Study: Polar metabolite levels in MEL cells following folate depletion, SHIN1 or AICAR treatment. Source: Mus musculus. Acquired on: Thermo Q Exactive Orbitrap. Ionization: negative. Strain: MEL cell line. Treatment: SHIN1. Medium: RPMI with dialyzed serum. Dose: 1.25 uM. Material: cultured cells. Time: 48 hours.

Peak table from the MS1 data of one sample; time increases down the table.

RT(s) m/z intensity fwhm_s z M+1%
739 360.057 3.6e5 23 1 13
739 360.970 3.3e5 21 - -
739 450.948 3.2e5 23 1 20
739 191.027 2.7e5 19 - -
739 215.019 2.6e5 19 - -
739 171.030 9.3e4 16 - -
739 449.951 8.4e4 23 - -
739 398.956 6.9e4 16 - -
739 182.993 6.3e4 16 - -
739 139.004 5.9e4 16 - -
741 264.951 1.0e5 40 - -
741 358.054 7.5e4 9 - -
741 350.041 6.0e4 9 - -
744 318.023 6.4e4 14 - -
744 668.167 6.1e4 9 - -
746 354.061 7.2e5 12 1 11
746 368.999 3.1e5 16 - -
746 604.070 2.8e5 14 1 21
746 248.041 2.5e5 12 - -
746 121.029 1.2e5 326 - -
746 249.025 8.7e4 16 - -
746 125.035 7.7e4 250 - -
746 218.030 6.3e4 14 - -
746 388.052 6.0e4 23 - -
746 201.040 5.5e4 28 - -
748 337.041 7.9e5 14 1 13
748 260.474 3.0e5 16 2 20
748 402.011 2.6e5 14 1 10
748 291.035 2.5e5 37 - -
748 361.041 2.3e5 21 - -
748 96.977 1.7e5 41 - -
748 521.956 1.3e5 14 1 17
748 125.024 1.0e5 91 - -
748 525.925 8.1e4 14 1 56
748 204.051 7.8e4 12 - -
748 492.961 7.8e4 9 - -
748 421.062 6.8e4 16 - -
748 358.042 6.4e4 42 - -
750 503.945 7.4e5 13 1 26
751 252.468 2.2e5 16 - -
751 230.030 9.4e4 19 - -
751 233.030 8.3e4 16 - -
751 286.057 7.9e4 16 - -
753 124.988 6.2e5 12 1 6
753 127.003 5.3e5 14 1 7
753 175.025 4.7e5 21 1 6
753 274.020 2.5e5 16 - -
753 346.041 1.3e5 21 - -
753 354.960 1.0e5 14 - -
753 247.009 9.7e4 14 - -
753 299.052 9.6e4 19 - -
753 377.047 9.4e4 16 - -
753 270.025 7.6e4 19 - -
753 247.046 5.6e4 40 - -
753 321.046 5.6e4 37 - -
755 186.041 6.9e4 26 - -
755 204.015 6.1e4 19 - -
755 371.025 6.0e4 19 - -
758 100.986 4.1e5 9 - -
758 197.986 3.2e5 19 1 9
758 154.965 2.9e5 14 - -
758 346.078 2.6e5 19 1 15
758 318.083 2.1e5 19 1 19
760 307.030 1.6e5 21 1 15
760 261.025 1.6e5 50 - -
760 135.971 7.3e4 216 - -
760 288.036 6.6e4 35 - -
762 289.020 2.0e5 16 - -
762 331.031 2.0e5 21 - -
762 461.057 1.5e5 16 1 20
762 317.062 1.2e5 16 - -
762 255.025 1.1e5 16 - -
762 116.959 7.9e4 306 - -
765 114.019 5.1e5 14 - -
765 331.042 4.0e5 14 1 15
765 423.022 2.0e5 9 - -
765 339.057 1.0e5 16 - -
765 130.998 7.1e4 66 - -
767 260.041 2.2e5 16 - -
769 300.036 3.4e5 16 1 13
769 272.041 2.5e5 16 1 11
769 343.042 1.6e5 16 - -
769 410.914 1.4e5 27 - -
769 550.068 5.6e4 23 - -
772 410.927 1.2e5 26 - -
772 216.999 6.1e4 16 - -
774 337.041 6.1e5 14 1 12
774 100.985 4.4e5 174 - -
774 326.043 1.7e5 14 - -
774 348.025 8.3e4 14 - -
774 203.049 7.4e4 14 - -
774 286.050 6.9e4 14 1 25
776 290.051 4.3e5 21 1 12
776 143.035 2.2e5 19 - -
776 279.053 1.7e5 12 - -
776 201.004 1.2e5 49 - -
779 259.009 6.0e5 18 1 10
779 215.019 1.6e5 22 - -
781 189.004 3.6e5 13 1 7
783 451.073 5.7e4 24 - -
